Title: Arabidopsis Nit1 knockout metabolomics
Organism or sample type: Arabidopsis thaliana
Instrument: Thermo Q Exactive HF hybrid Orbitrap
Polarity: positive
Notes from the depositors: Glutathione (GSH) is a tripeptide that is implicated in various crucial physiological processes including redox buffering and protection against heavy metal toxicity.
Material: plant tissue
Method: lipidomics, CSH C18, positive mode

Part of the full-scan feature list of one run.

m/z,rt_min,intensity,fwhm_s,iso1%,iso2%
1029.702,6.59,5.0e5,3,71,24
702.602,6.60,4.2e6,5,42,10
654.604,6.60,4.2e6,4,43,10
799.605,6.60,2.9e6,4,24,-
570.439,6.60,2.5e6,7,25,-
824.618,6.60,2.4e6,4,54,15
848.660,6.60,2.3e6,4,54,16
676.586,6.60,2.2e6,5,43,12
748.661,6.60,1.9e6,3,61,15
800.658,6.60,1.8e6,4,61,-
363.269,6.60,1.7e6,4,26,-
826.678,6.60,1.6e6,4,60,30
820.585,6.60,1.5e6,4,55,16
982.260,6.60,9.4e5,3,88,75
753.618,6.60,8.3e5,3,57,19
807.593,6.60,6.6e5,4,58,-
191.071,6.60,5.8e5,9,-,-
731.655,6.60,4.9e5,7,-,-
663.455,6.60,4.9e5,8,-,-
410.779,6.61,7.8e5,9,64,-
562.536,6.62,1.6e6,3,45,10
695.614,6.62,1.2e6,4,53,-
327.305,6.62,9.5e5,3,28,-
580.546,6.62,9.1e5,4,46,-
842.565,6.62,6.4e5,4,43,-
285.258,6.62,5.3e5,3,-,-
585.501,6.63,8.6e5,3,40,-
822.644,6.63,7.3e5,3,52,-
735.607,6.63,5.4e5,4,60,-
608.579,6.63,4.5e5,3,36,-
629.513,6.64,8.8e5,4,43,-
624.557,6.65,1.2e6,4,41,-
191.107,6.67,2.5e6,4,16,-
805.590,6.67,1.5e6,3,64,-
339.305,6.67,8.7e5,4,34,-
788.610,6.67,8.5e5,3,-,-
1146.328,6.67,7.6e5,3,113,97
489.374,6.67,6.9e5,4,39,-
271.242,6.67,6.6e5,4,-,-
395.368,6.67,6.0e5,4,-,-
848.580,6.67,6.0e5,5,52,-
217.195,6.67,4.7e5,4,-,-
748.616,6.67,4.6e5,4,-,-
812.694,6.68,3.4e6,4,62,17
766.653,6.68,3.1e6,4,-,-
811.673,6.68,1.3e6,4,-,-
407.368,6.68,1.1e6,4,32,-
475.431,6.68,9.7e5,3,36,-
599.483,6.68,9.1e5,4,52,-
667.546,6.68,8.9e5,4,42,-
983.260,6.68,8.8e5,4,89,56
205.123,6.68,8.4e5,4,11,-
151.076,6.68,7.5e5,4,-,-
557.436,6.68,6.7e5,4,49,-
847.575,6.68,6.7e5,3,-,-
531.421,6.68,6.7e5,4,37,-
421.311,6.68,6.5e5,4,33,-
196.161,6.68,4.7e5,5,-,-
463.358,6.68,4.5e5,4,-,-
129.102,6.68,4.5e5,23,-,-
395.295,6.68,4.4e5,4,-,-
767.633,6.69,4.0e6,4,54,17
679.619,6.70,3.9e6,4,-,-
892.686,6.70,3.5e6,3,50,18
480.514,6.70,1.9e6,4,39,9
982.258,6.70,8.7e5,4,-,-
1029.701,6.70,7.0e5,3,81,-
733.670,6.70,6.0e5,5,14,-
1024.748,6.70,5.0e5,4,-,-
834.601,6.71,4.7e5,3,45,-
543.494,6.72,4.8e5,4,57,-
812.618,6.73,4.4e6,3,49,-
576.536,6.73,3.8e6,4,45,-
419.352,6.73,2.5e6,3,27,-
531.478,6.73,2.3e6,3,35,-
697.630,6.73,1.6e6,6,-,-
816.648,6.73,1.2e6,4,40,-
708.651,6.73,1.1e6,4,48,-
692.599,6.73,1.1e6,2,51,-
137.123,6.73,1.1e6,3,-,-
424.794,6.73,8.4e5,5,-,-
553.461,6.73,8.3e5,4,28,-
693.565,6.73,8.0e5,4,41,-
492.442,6.73,7.6e5,2,-,-
165.128,6.73,7.3e5,5,-,-
137.127,6.73,6.9e5,3,-,-
786.603,6.73,6.6e5,4,41,-
903.565,6.73,6.6e5,5,-,-
575.516,6.73,6.3e5,4,-,-
862.618,6.73,4.7e5,3,77,-
570.439,6.74,7.9e5,4,-,-
850.596,6.74,6.4e5,4,46,-
425.296,6.74,4.7e5,5,-,-
698.631,6.75,1.5e6,5,40,-
695.614,6.75,7.1e5,4,-,-
730.651,6.75,5.1e5,3,-,-
814.628,6.75,5.0e5,5,-,-
882.644,6.75,4.7e5,3,46,-
211.168,6.75,4.5e5,4,-,-
907.596,6.78,3.0e6,3,65,21
586.541,6.78,3.0e6,4,48,9
551.504,6.78,2.2e6,4,35,-
891.541,6.78,8.0e5,3,62,-
191.071,6.78,5.9e5,3,-,-
983.259,6.78,4.8e5,4,86,67
591.497,6.78,4.0e6,4,35,8
131.163,6.80,1.7e6,10,-,-
163.133,6.81,1.8e6,24,-,-
456.420,6.81,1.0e6,4,26,-
786.675,6.81,6.9e5,4,-,-
751.639,6.81,6.2e5,4,-,-
791.632,6.83,6.2e5,3,63,-
214.099,6.83,1.3e6,8,-,-
189.552,6.83,1.2e6,3,-,-
688.610,6.83,1.1e6,5,35,-
189.802,6.83,8.9e5,3,29,-
189.558,6.83,8.1e5,3,-,-
190.052,6.83,6.9e5,3,-,-
552.433,6.83,6.4e5,6,-,-
189.808,6.83,5.8e5,3,-,-
753.617,6.83,5.4e5,3,42,-
190.057,6.83,5.2e5,3,-,-
785.233,6.83,4.8e5,4,64,49
829.656,6.83,4.8e5,4,82,-
553.441,6.84,4.7e6,5,41,9
617.512,6.84,3.9e6,4,52,10
693.565,6.84,2.3e6,4,43,8
748.661,6.84,1.3e6,3,50,12
863.695,6.84,1.1e6,2,56,11
828.301,6.84,5.1e5,3,67,60
640.588,6.84,4.8e5,4,26,-
743.199,6.84,4.8e5,3,-,-
577.520,6.84,4.7e5,3,-,-
894.620,6.85,2.2e6,7,57,-
789.617,6.85,5.2e5,6,-,-
313.274,6.85,4.9e5,3,-,-
784.661,6.86,1.2e6,4,-,-
842.665,6.88,2.6e6,4,54,-
922.292,6.88,1.1e6,4,90,75
191.107,6.88,1.1e6,4,-,-
785.664,6.88,7.0e5,4,-,-
1023.704,6.88,5.6e5,4,-,-
664.625,6.88,2.5e6,4,52,13
732.667,6.88,2.3e6,4,57,17
679.619,6.88,9.1e5,3,-,-
916.603,6.88,8.2e5,7,54,-
1002.753,6.88,6.2e5,3,43,-
687.609,6.88,4.8e5,4,-,-
976.739,6.88,4.5e5,3,52,-
216.095,6.90,9.8e5,109,-,-
638.609,6.91,2.3e6,4,48,8
737.623,6.91,1.4e6,3,54,-
686.607,6.91,1.3e6,3,-,-
660.591,6.91,1.2e6,4,49,-
714.657,6.91,9.1e5,3,42,15
680.623,6.91,5.6e5,3,-,-
876.695,6.91,5.1e5,3,57,-
808.550,6.91,4.8e5,5,51,-
848.582,6.91,1.4e6,4,54,-
617.603,6.91,7.5e5,4,52,-
324.217,6.93,2.7e6,32,20,-
424.794,6.93,2.2e6,5,54,-
857.628,6.93,1.1e6,4,52,20
682.636,6.93,8.4e5,4,46,-
850.676,6.94,1.6e6,4,52,65
413.267,6.94,1.6e6,10,28,-
206.090,6.94,1.2e6,60,-,-
828.694,6.94,1.2e6,4,56,17
704.618,6.94,8.3e5,2,37,-
656.620,6.94,7.6e5,4,51,-
436.343,6.94,6.5e5,27,-,-
812.618,6.94,6.2e5,4,49,-
678.603,6.94,5.2e5,4,-,-
805.612,6.94,4.9e5,5,-,-
317.115,6.94,4.4e5,12,-,-
411.786,6.94,1.2e6,9,58,-
187.058,6.94,7.0e5,46,-,-
901.549,6.96,2.0e6,4,64,-
869.559,6.96,1.5e6,6,-,-
887.570,6.96,1.3e6,4,69,23
822.566,6.96,7.9e5,10,58,17
668.620,6.96,6.1e5,5,-,-
131.163,6.97,1.7e6,9,-,-
666.606,6.99,7.8e5,4,39,-
659.503,6.99,6.0e5,4,47,-
603.534,6.99,4.4e5,4,51,-
341.306,6.99,4.9e5,4,29,-
721.612,7.00,5.1e5,3,45,-
848.617,7.02,1.8e6,3,60,-
648.536,7.02,8.8e5,4,44,14
870.599,7.02,5.9e5,3,-,-
188.055,7.04,7.0e5,46,-,-
906.702,7.04,6.1e5,5,75,-
884.720,7.04,4.8e5,4,78,-
816.724,7.05,3.2e6,6,66,20
821.680,7.05,1.3e6,8,-,-
494.530,7.05,5.9e5,3,42,-
822.600,7.06,4.1e6,5,47,13
868.681,7.07,1.5e6,4,58,19
806.535,7.07,1.2e6,5,53,-
610.542,7.07,7.2e5,4,38,-
880.686,7.08,2.3e6,4,59,18
858.705,7.08,1.7e6,4,54,19
478.390,7.08,1.2e6,35,-,-
844.582,7.08,1.2e6,5,47,-
1049.713,7.08,7.6e5,4,61,-
615.497,7.08,5.7e5,4,38,-
247.167,7.08,5.0e5,62,-,-
281.165,7.09,9.8e5,60,-,-
789.616,7.10,4.3e6,3,58,17
803.597,7.10,3.0e6,5,63,22
749.623,7.10,2.4e6,4,64,15
746.610,7.10,2.0e6,4,-,-
698.256,7.10,1.7e6,3,57,43
679.619,7.10,1.5e6,3,57,14
1057.278,7.10,9.7e5,3,94,65
209.081,7.10,9.7e5,5,-,-
426.304,7.10,9.5e5,4,-,-
737.622,7.10,8.8e5,3,56,-
1056.278,7.10,8.5e5,3,-,-
350.255,7.10,8.5e5,60,22,-
1024.760,7.10,8.4e5,3,67,46
822.683,7.10,7.9e5,7,33,-
258.098,7.10,7.0e5,60,-,-
605.513,7.10,6.9e5,3,50,-
769.488,7.10,5.8e5,8,59,-
812.693,7.10,5.5e5,2,60,-
617.603,7.10,5.5e5,2,46,-
767.635,7.10,5.0e5,4,48,-
600.557,7.10,5.0e5,2,-,-
663.455,7.10,4.9e5,8,47,-
763.603,7.10,4.6e5,2,58,-
1029.716,7.10,4.5e5,2,54,73
214.074,7.12,6.3e5,13,-,-
214.102,7.12,1.4e6,39,-,-
217.089,7.12,1.1e6,57,-,-
226.952,7.13,4.3e5,7,-,-
411.786,7.14,5.3e5,4,-,-
868.644,7.14,5.0e5,3,60,-
434.825,7.14,8.0e5,5,73,-
144.175,7.14,5.4e5,54,-,-
367.268,7.14,4.8e5,44,-,-
765.692,7.15,4.7e6,4,63,20
800.729,7.15,4.5e6,4,55,17
828.761,7.15,1.0e6,3,58,24
697.630,7.15,8.8e5,4,51,-
800.650,7.15,6.5e5,3,-,-
593.599,7.15,6.3e5,3,44,-
845.628,7.18,2.0e6,3,57,16
818.227,7.19,2.7e6,3,79,65
688.622,7.19,5.2e5,3,51,-
840.673,7.21,3.0e6,4,60,15
448.841,7.21,1.2e6,3,59,-
704.617,7.21,1.1e6,3,-,-
1056.277,7.21,9.9e5,3,90,85
810.677,7.21,9.7e5,3,70,-
678.641,7.21,6.8e5,3,38,-
765.617,7.22,2.7e6,3,64,26
666.640,7.22,2.4e6,3,44,11
640.624,7.22,2.2e6,3,38,-
852.671,7.22,1.7e6,2,50,-
896.674,7.22,1.1e6,3,57,-
886.654,7.22,7.8e5,2,63,-
209.081,7.22,7.8e5,4,-,-
764.636,7.22,7.7e5,3,-,-
191.071,7.22,6.9e5,4,-,-
597.468,7.22,5.2e5,2,-,-
829.696,7.22,5.1e5,2,-,-
271.242,7.22,4.8e5,3,-,-
529.404,7.22,4.8e5,3,-,-
808.548,7.22,9.6e5,3,-,-
593.277,7.22,8.3e5,3,35,-
652.625,7.22,8.1e5,2,-,-
909.528,7.22,6.8e5,4,73,-
708.651,7.23,1.3e6,5,46,-
873.659,7.23,9.2e5,3,-,-
218.147,7.25,3.7e6,6,-,-
812.560,7.25,8.3e5,4,36,-
840.967,7.26,1.1e6,3,-,-
872.045,7.26,9.7e5,4,58,-
856.550,7.27,1.1e6,4,69,-
870.565,7.27,1.0e6,5,-,-
141.001,7.27,4.6e6,57,-,-
131.163,7.27,1.9e6,7,-,-
216.095,7.27,1.0e6,9,-,-
219.048,7.28,8.1e5,11,-,-
828.691,7.30,1.9e6,3,49,-
850.598,7.30,1.6e6,2,55,-
704.617,7.30,1.2e6,5,51,-
978.753,7.30,1.0e6,3,54,-
868.645,7.30,9.7e5,3,56,-
784.549,7.30,9.7e5,7,-,-
998.743,7.30,6.0e5,1,-,-
575.504,7.30,5.4e5,2,-,-
407.367,7.30,5.0e5,2,-,-
425.802,7.30,1.6e6,5,52,-
883.646,7.30,7.7e5,3,-,-
620.577,7.31,2.0e6,3,48,11
323.197,7.31,4.4e5,5,-,-
747.681,7.33,1.7e6,5,57,17
882.644,7.33,1.1e6,3,-,-
840.645,7.33,8.4e5,3,67,-
720.631,7.33,4.9e5,3,57,-
413.267,7.33,1.1e6,6,27,-
302.145,7.33,1.0e6,7,-,-
805.684,7.33,6.9e5,4,68,-
898.735,7.36,1.3e6,6,63,18
214.080,7.36,1.1e6,4,-,-
920.717,7.36,8.5e5,4,69,-
214.106,7.36,5.0e5,7,-,-
721.597,7.37,1.1e6,3,44,-
608.541,7.37,8.1e5,6,43,21
229.123,7.37,7.4e5,3,-,-
129.102,7.37,4.5e5,6,-,-
787.601,7.38,4.3e6,5,69,21
814.633,7.38,3.3e6,3,52,19
901.548,7.38,8.6e5,4,63,21
595.651,7.38,7.6e5,3,41,-
810.678,7.38,6.2e5,5,61,-
836.615,7.38,5.7e5,3,57,-
716.641,7.38,5.4e5,3,58,-
859.643,7.39,3.8e6,2,57,19
710.667,7.39,3.6e6,4,52,13
765.618,7.39,1.4e6,2,70,-
996.311,7.39,1.0e6,2,84,66
191.071,7.39,6.0e5,7,-,-
798.641,7.40,7.3e5,7,-,-
819.626,7.40,5.8e5,2,-,-
863.249,7.40,5.5e5,5,-,-
750.621,7.40,5.0e5,3,-,-
214.101,7.41,1.4e6,12,-,-
163.133,7.41,1.9e6,51,-,-
833.362,7.42,1.2e6,3,-,-
835.314,7.42,1.1e6,3,-,-
875.728,7.42,9.7e5,5,-,-
814.672,7.43,4.8e6,4,56,23
859.252,7.43,4.6e6,4,69,47
208.556,7.43,4.3e6,4,23,-
883.252,7.43,3.8e6,4,86,76
208.063,7.43,3.8e6,4,-,-
808.549,7.43,3.3e6,4,63,12
397.383,7.43,3.2e6,3,33,-
208.313,7.43,3.0e6,4,41,-
208.563,7.43,2.6e6,4,15,-
218.140,7.43,2.6e6,4,-,-
217.896,7.43,2.6e6,4,16,-
817.217,7.43,2.0e6,4,-,-
818.218,7.43,1.9e6,3,-,-
819.217,7.43,1.6e6,3,29,-
903.320,7.43,1.5e6,4,91,40
285.010,7.43,1.1e6,3,-,-
593.276,7.43,8.9e5,2,-,-
217.890,7.43,4.1e6,4,22,-
313.274,7.43,2.2e6,3,-,-
597.546,7.43,1.9e6,4,-,-
218.147,7.43,1.6e6,4,-,-
902.320,7.43,1.5e6,4,-,-
395.368,7.43,5.0e5,6,-,-
304.213,7.44,1.1e6,4,-,-
404.778,7.44,7.2e5,5,40,-
341.306,7.45,1.8e6,4,16,-
162.149,7.45,7.7e5,4,-,-
149.133,7.45,6.4e5,2,-,-
642.604,7.45,6.4e5,4,-,-
463.430,7.45,5.3e5,4,-,-
214.073,7.45,5.0e5,2,-,-
630.598,7.45,3.2e6,4,57,21
674.609,7.45,8.1e5,2,-,-
409.383,7.45,7.7e5,3,-,-
910.532,7.45,5.5e5,6,-,-
341.321,7.46,5.4e5,4,-,-
191.180,7.46,4.6e5,2,-,-
784.659,7.47,4.5e6,4,51,16
747.681,7.47,1.0e6,4,73,-
1000.757,7.47,5.6e5,2,46,-
635.501,7.47,5.1e5,4,-,-
909.529,7.47,4.8e5,3,-,-
716.641,7.47,2.5e6,4,45,-
721.596,7.49,3.6e6,5,48,13
870.696,7.49,1.9e6,4,64,-
1026.775,7.49,1.1e6,3,54,33
575.504,7.49,7.4e5,4,-,-
789.614,7.49,8.4e5,4,65,-
816.724,7.49,4.7e5,4,-,-
787.601,7.51,2.3e6,5,-,-
129.102,7.52,4.4e5,18,-,-
141.001,7.53,4.3e6,35,8,-
692.657,7.53,1.2e6,4,59,17
620.577,7.55,3.2e6,4,47,11
647.460,7.55,1.5e6,4,43,10
714.638,7.55,6.8e5,4,53,-
705.502,7.55,5.5e5,6,-,-
646.593,7.55,4.9e5,4,63,-
802.633,7.55,4.8e5,4,67,-
680.599,7.55,2.0e6,4,50,-
739.637,7.55,4.4e5,4,49,-
214.080,7.56,1.6e6,26,-,-
279.153,7.57,6.5e5,5,-,-
878.707,7.58,1.3e6,3,56,14
744.594,7.58,1.3e6,3,44,-
